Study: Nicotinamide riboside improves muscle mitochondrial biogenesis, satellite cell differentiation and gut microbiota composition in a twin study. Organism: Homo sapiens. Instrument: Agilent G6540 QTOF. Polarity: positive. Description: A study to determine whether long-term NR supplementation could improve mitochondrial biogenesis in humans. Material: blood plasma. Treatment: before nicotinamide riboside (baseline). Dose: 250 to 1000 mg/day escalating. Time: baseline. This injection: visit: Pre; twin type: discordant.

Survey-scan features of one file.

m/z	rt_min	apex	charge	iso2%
289.292	3.58	4.4e2	-	-
193.144	3.58	4.2e2	-	-
782.570	3.58	4.1e2	-	-
337.143	3.59	1.8e3	-	-
336.324	3.59	1.5e3	-	-
226.180	3.59	7.9e2	-	-
472.577	3.59	7.5e2	-	-
228.088	3.59	7.3e2	-	-
819.712	3.59	6.9e2	-	-
990.100	3.59	6.7e2	-	-
675.677	3.59	6.0e2	1	-
351.331	3.59	5.6e2	-	-
615.088	3.59	5.6e2	-	-
620.442	3.59	5.2e2	-	-
659.512	3.59	5.2e2	-	-
338.140	3.59	5.0e2	-	-
372.270	3.59	4.9e2	-	-
710.204	3.59	4.4e2	-	-
300.201	3.59	4.0e2	-	-
496.340	3.60	1.2e3	-	-
547.398	3.60	6.8e2	-	-
81.988	3.60	5.5e2	-	-
203.066	3.60	5.0e2	-	-
262.251	3.60	4.7e2	-	-
813.723	3.60	4.3e2	-	-
861.564	3.60	4.1e2	-	-
320.962	3.60	4.1e2	-	-
398.644	3.60	4.1e2	-	-
166.087	3.61	1.2e3	-	-
302.124	3.61	8.9e2	-	-
470.578	3.61	8.7e2	-	-
796.783	3.61	5.6e2	-	-
288.229	3.61	5.3e2	-	-
385.349	3.61	4.2e2	-	-
279.030	3.61	4.2e2	-	-
525.134	3.61	3.9e2	-	-
440.385	3.61	3.8e2	-	-
364.307	3.61	3.8e2	-	-
815.717	3.62	7.0e2	-	-
122.054	3.62	6.8e2	-	-
171.148	3.62	5.5e2	-	-
305.048	3.62	5.3e2	-	-
308.270	3.62	4.5e2	-	-
498.405	3.62	4.5e2	-	-
842.640	3.62	4.2e2	-	-
320.716	3.63	9.8e2	-	-
196.024	3.63	9.6e2	-	-
272.235	3.63	6.7e2	-	-
821.705	3.63	5.3e2	-	-
402.100	3.63	5.1e2	-	-
497.343	3.63	4.7e2	-	-
798.783	3.63	4.7e2	-	-
337.317	3.63	3.9e2	-	-
512.416	3.65	2.1e3	-	-
383.384	3.65	1.9e3	1	-
323.054	3.65	1.4e3	-	-
311.315	3.65	8.3e2	-	-
244.787	3.65	7.7e2	-	-
838.641	3.65	6.6e2	-	-
422.348	3.65	4.6e2	-	-
794.790	3.65	4.4e2	-	-
290.106	3.65	4.4e2	-	-
210.160	3.65	4.1e2	-	-
150.128	3.65	3.9e2	-	-
377.326	3.66	1.0e3	-	-
365.347	3.66	4.3e2	-	-
863.565	3.66	4.3e2	-	-
213.141	3.66	3.9e2	-	-
375.098	3.67	9.8e2	-	-
199.063	3.67	7.5e2	-	-
409.372	3.67	6.7e2	-	-
421.354	3.67	4.6e2	-	-
193.140	3.67	4.1e2	-	-
331.061	3.67	4.1e2	-	-
152.071	3.67	3.9e2	-	-
528.537	3.67	3.7e2	-	-
266.223	3.68	1.1e3	-	-
246.784	3.68	8.5e2	-	-
122.096	3.68	8.5e2	-	-
350.112	3.68	7.3e2	-	-
234.222	3.68	6.8e2	-	-
524.370	3.68	4.8e2	-	-
644.494	3.69	7.0e2	1	-
340.352	3.69	4.9e2	-	-
298.048	3.69	4.7e2	-	-
452.607	3.69	4.3e2	-	-
210.162	3.69	4.1e2	-	-
208.170	3.69	3.9e2	-	-
380.338	3.70	1.7e3	-	-
273.048	3.70	1.7e3	-	-
195.148	3.70	4.7e2	-	-
131.118	3.71	1.7e3	-	-
122.081	3.71	1.0e3	-	-
114.091	3.71	6.5e2	-	-
322.285	3.71	6.3e2	-	-
170.081	3.71	4.3e2	-	-
800.777	3.71	4.3e2	-	-
172.850	3.71	4.3e2	-	-
600.469	3.72	1.3e3	-	-
227.176	3.72	1.0e3	-	-
114.066	3.72	9.1e2	-	-
428.385	3.72	7.2e2	-	-
470.582	3.72	6.9e2	-	-
708.495	3.72	6.4e2	-	-
391.342	3.72	5.9e2	-	-
211.144	3.72	4.8e2	-	-
282.281	3.72	4.2e2	-	-
336.314	3.73	9.9e2	-	-
318.719	3.73	7.8e2	-	-
408.331	3.73	5.3e2	-	-
111.056	3.73	4.3e2	-	-
174.126	3.74	4.8e2	-	-
415.278	3.74	4.6e2	-	-
396.359	3.74	4.4e2	-	-
115.087	3.74	4.3e2	-	-
614.484	3.75	1.5e3	1	-
181.170	3.75	6.2e2	-	-
241.189	3.75	6.0e2	-	-
237.233	3.75	6.0e2	-	-
139.050	3.75	5.5e2	-	-
119.089	3.76	7.7e2	-	-
541.449	3.76	6.3e2	-	-
281.091	3.76	5.7e2	-	-
202.918	3.76	5.5e2	-	-
206.190	3.76	4.5e2	-	-
156.114	3.76	4.4e2	-	-
452.394	3.78	2.2e3	-	-
114.055	3.78	9.1e2	-	-
425.366	3.78	9.0e2	-	-
378.324	3.78	7.6e2	-	-
428.381	3.78	5.6e2	-	-
322.288	3.78	4.8e2	-	-
98.919	3.78	3.9e2	-	-
701.411	3.78	3.7e2	-	-
262.165	3.79	2.1e3	-	-
286.129	3.79	2.0e3	1	-
496.421	3.79	1.9e3	-	-
556.442	3.79	1.5e3	-	-
226.160	3.79	1.2e3	-	-
322.718	3.79	4.3e2	-	-
309.297	3.79	4.0e2	-	-
124.087	3.80	2.2e3	-	-
172.097	3.80	5.4e2	-	-
358.092	3.80	5.3e2	-	-
243.133	3.80	4.2e2	-	-
147.048	3.81	1.8e3	-	-
571.460	3.81	8.7e2	-	-
285.298	3.81	6.6e2	-	-
189.053	3.81	6.1e2	-	-
356.078	3.82	5.1e2	-	-
325.200	3.82	4.2e2	-	-
439.383	3.83	1.4e3	-	-
364.341	3.83	1.4e3	-	-
227.172	3.83	1.0e3	-	-
428.337	3.83	6.6e2	-	-
111.055	3.83	5.9e2	-	-
585.478	3.83	5.4e2	-	-
195.149	3.84	6.2e2	-	-
251.186	3.84	4.6e2	-	-
350.326	3.85	2.0e3	-	-
454.373	3.85	3.9e2	-	-
182.058	3.86	1.0e3	-	-
453.398	3.86	7.6e2	-	-
601.472	3.86	6.4e2	-	-
672.526	3.86	5.3e2	-	-
496.342	3.86	4.3e2	-	-
175.107	3.87	1.6e3	-	-
212.144	3.87	1.4e3	-	-
483.409	3.87	1.2e3	-	-
384.347	3.87	1.2e3	1	-
381.341	3.87	5.3e2	-	-
166.085	3.87	5.2e2	-	-
145.076	3.87	3.7e2	-	-
202.155	3.88	9.1e2	-	-
408.331	3.88	4.5e2	-	-
309.299	3.88	4.2e2	-	-
542.427	3.88	4.0e2	-	-
410.348	3.88	3.8e2	-	-
540.447	3.90	1.5e3	-	-
199.130	3.90	9.3e2	-	-
226.182	3.90	6.7e2	-	-
702.536	3.90	6.3e2	-	-
244.263	3.90	5.0e2	-	-
246.785	3.90	4.5e2	-	-
340.349	3.90	4.4e2	-	-
308.295	3.91	1.7e3	-	-
395.357	3.91	1.2e3	-	-
664.457	3.91	1.1e3	-	-
584.474	3.91	1.0e3	-	-
244.191	3.91	9.7e2	-	-
513.419	3.91	7.9e2	-	-
282.279	3.91	7.0e2	-	-
283.176	3.91	4.3e2	-	-
251.156	3.91	4.1e2	-	-
628.499	3.92	8.0e2	-	-
316.322	3.92	7.5e2	-	-
208.133	3.92	3.9e2	-	-
565.569	3.93	7.2e2	-	-
193.144	3.93	7.0e2	-	-
351.329	3.93	6.9e2	-	-
364.307	3.93	5.3e2	-	-
319.283	3.93	5.0e2	-	-
59.060	3.93	4.0e2	-	-
203.064	3.94	6.8e2	-	-
185.164	3.94	5.9e2	-	-
688.522	3.94	5.1e2	-	-
294.251	3.94	4.2e2	-	-
243.136	3.94	4.0e2	-	-
758.571	3.94	3.9e2	-	-
288.290	3.95	2.1e3	1	-
181.133	3.95	5.2e2	-	-
133.075	3.95	4.2e2	-	-
339.345	3.96	1.5e3	-	-
322.286	3.96	7.8e2	-	-
229.198	3.96	6.2e2	-	-
262.253	3.96	4.5e2	-	-
352.326	3.96	4.3e2	-	-
663.454	3.97	1.8e3	-	-
333.300	3.97	7.0e2	-	-
256.175	3.97	6.1e2	-	-
428.385	3.97	5.2e2	-	-
141.066	3.97	4.8e2	-	-
312.326	3.98	1.1e3	-	-
243.288	3.98	8.6e2	-	-
497.424	3.98	7.7e2	-	-
96.922	3.98	7.3e2	-	-
131.162	3.98	4.3e2	-	-
227.175	3.99	1.4e3	-	-
276.197	3.99	1.1e3	-	-
707.491	3.99	9.5e2	-	-
142.097	3.99	6.1e2	-	-
257.222	3.99	4.6e2	-	-
114.091	3.99	3.9e2	-	-
223.154	4.00	5.3e2	-	-
172.098	4.00	4.6e2	-	-
629.502	4.00	4.3e2	-	-
158.154	4.01	8.9e2	-	-
243.206	4.01	6.8e2	-	-
193.142	4.01	6.2e2	-	-
195.185	4.02	6.0e2	-	-
280.237	4.02	5.9e2	-	-
145.985	4.02	4.3e2	-	-
223.217	4.02	3.8e2	-	-
538.539	4.03	5.6e2	-	-
202.180	4.03	4.7e2	-	-
351.330	4.04	7.0e2	-	-
557.445	4.04	6.7e2	-	-
111.092	4.04	5.8e2	-	-
347.310	4.04	4.3e2	-	-
136.112	4.05	1.3e3	-	-
157.170	4.05	6.1e2	-	-
262.254	4.05	5.4e2	-	-
139.123	4.07	1.8e3	-	-
257.148	4.07	1.2e3	-	-
273.121	4.07	9.5e2	-	-
658.511	4.07	8.2e2	-	-
174.125	4.07	6.0e2	-	-
440.379	4.07	4.4e2	-	-
158.069	4.07	4.3e2	-	-
203.063	4.08	4.9e2	-	-
204.170	4.08	4.9e2	-	-
158.041	4.09	6.5e2	-	-
256.174	4.09	6.0e2	-	-
131.089	4.10	6.3e2	-	-
565.567	4.10	3.7e2	-	-
409.371	4.11	7.5e2	-	-
659.513	4.11	5.7e2	-	-
169.133	4.11	4.3e2	-	-
363.310	4.12	6.2e2	-	-
125.107	4.13	2.3e3	-	-
266.223	4.13	1.1e3	-	-
80.948	4.13	7.1e2	-	-
227.153	4.13	5.6e2	-	-
484.404	4.14	6.1e2	-	-
565.562	4.14	6.0e2	-	-
299.141	4.14	5.4e2	-	-
272.234	4.14	4.7e2	-	-
237.233	4.14	3.8e2	-	-
143.118	4.15	1.1e3	-	-
129.102	4.15	9.7e2	-	-
238.190	4.15	4.7e2	-	-
192.139	4.16	2.2e3	-	-
228.196	4.16	2.2e3	-	-
242.223	4.16	8.1e2	-	-
146.092	4.17	8.5e2	-	-
152.071	4.17	7.8e2	-	-
276.196	4.17	7.0e2	-	-
224.128	4.17	5.9e2	-	-
358.093	4.17	5.1e2	-	-
153.138	4.17	4.4e2	-	-
74.096	4.17	4.1e2	-	-
679.512	4.18	1.2e3	-	-
378.328	4.18	6.5e2	-	-
300.202	4.18	5.0e2	-	-
708.504	4.18	3.8e2	-	-
175.072	4.20	1.3e3	-	-
212.145	4.20	1.2e3	-	-
109.076	4.20	6.9e2	-	-
724.506	4.20	4.4e2	-	-
114.092	4.20	4.0e2	-	-
225.160	4.20	3.8e2	-	-
105.953	4.21	1.2e3	-	-
243.207	4.22	7.7e2	-	-
174.122	4.22	5.9e2	-	-
84.081	4.22	5.9e2	-	-
469.391	4.22	5.9e2	-	-
537.536	4.23	9.8e2	-	-
210.050	4.23	6.8e2	-	-
155.117	4.23	6.7e2	-	-
126.067	4.23	6.6e2	-	-
473.136	4.23	5.9e2	-	-
680.513	4.23	4.8e2	-	-
585.480	4.23	4.1e2	-	-
391.284	4.24	1.3e3	-	-
828.535	4.24	7.6e2	1	-
103.055	4.24	7.3e2	-	-
453.346	4.24	4.6e2	-	-
183.148	4.24	3.8e2	-	-
131.049	4.25	2.2e3	-	-
246.108	4.25	1.3e3	-	-
384.348	4.25	1.2e3	1	-
257.224	4.25	5.4e2	-	-
169.097	4.25	5.4e2	-	-
181.133	4.25	4.8e2	-	-
149.060	4.26	1.6e3	-	-
258.108	4.26	1.3e3	-	-
377.327	4.26	8.7e2	-	-
157.134	4.26	5.9e2	-	-
496.341	4.26	5.4e2	-	-
118.064	4.26	4.9e2	-	-
224.178	4.26	4.8e2	-	-
211.146	4.26	3.8e2	-	-
156.114	4.27	8.8e2	-	-
312.228	4.27	8.2e2	-	-
193.143	4.27	7.6e2	-	-
171.150	4.27	5.5e2	-	-
170.129	4.28	5.4e2	-	-
243.137	4.29	5.4e2	-	-
141.102	4.29	4.7e2	-	-
300.207	4.29	4.1e2	-	-
396.357	4.29	3.9e2	-	-
339.345	4.30	1.1e3	-	-
428.338	4.30	9.5e2	-	-
658.509	4.30	8.5e2	-	-
213.196	4.30	5.5e2	-	-
424.201	4.30	5.3e2	-	-
688.519	4.30	4.2e2	-	-
145.101	4.30	4.1e2	-	-
168.123	4.31	1.0e3	-	-
394.166	4.31	1.0e3	-	-
322.282	4.31	8.5e2	-	-
469.435	4.31	6.2e2	-	-
185.165	4.31	5.4e2	-	-
59.060	4.31	5.1e2	-	-
565.571	4.31	4.7e2	-	-
172.098	4.32	1.5e3	-	-
244.192	4.32	1.3e3	-	-
243.134	4.32	7.6e2	-	-
312.158	4.32	7.4e2	-	-
469.394	4.32	5.0e2	-	-
337.143	4.33	1.5e3	1	-
114.091	4.33	4.2e2	-	-
794.547	4.34	8.9e2	1	-
243.288	4.34	7.7e2	-	-
281.115	4.34	5.8e2	-	-
157.170	4.34	4.8e2	-	-
131.161	4.34	4.0e2	-	-
350.111	4.35	7.4e2	-	-
210.161	4.35	7.3e2	-	-
208.132	4.35	6.1e2	-	-
378.324	4.35	5.2e2	-	-
440.383	4.35	5.0e2	-	-
249.060	4.36	2.3e3	-	-
130.065	4.36	2.0e3	-	-
202.119	4.36	1.6e3	-	-
117.058	4.36	1.4e3	-	-
170.060	4.36	1.2e3	-	-
375.099	4.36	1.2e3	1	-
249.134	4.36	1.2e3	-	-
395.356	4.36	9.9e2	-	-
175.108	4.36	9.8e2	-	-
475.132	4.36	7.7e2	-	-
158.082	4.36	6.8e2	-	-
446.137	4.36	5.7e2	-	-
528.197	4.36	4.4e2	-	-
218.093	4.36	4.2e2	-	-
160.076	4.36	3.8e2	-	-
227.079	4.37	1.6e3	-	-
142.065	4.37	1.2e3	-	-
265.035	4.37	1.2e3	-	-
115.055	4.37	1.2e3	-	-
408.179	4.37	8.6e2	-	-
432.120	4.37	8.2e2	-	-
157.077	4.37	8.2e2	-	-
688.169	4.37	7.8e2	-	-
702.164	4.37	7.7e2	-	-
867.545	4.37	7.2e2	-	-
136.077	4.37	4.9e2	-	-
346.070	4.37	4.0e2	-	-
253.055	4.37	4.0e2	-	-
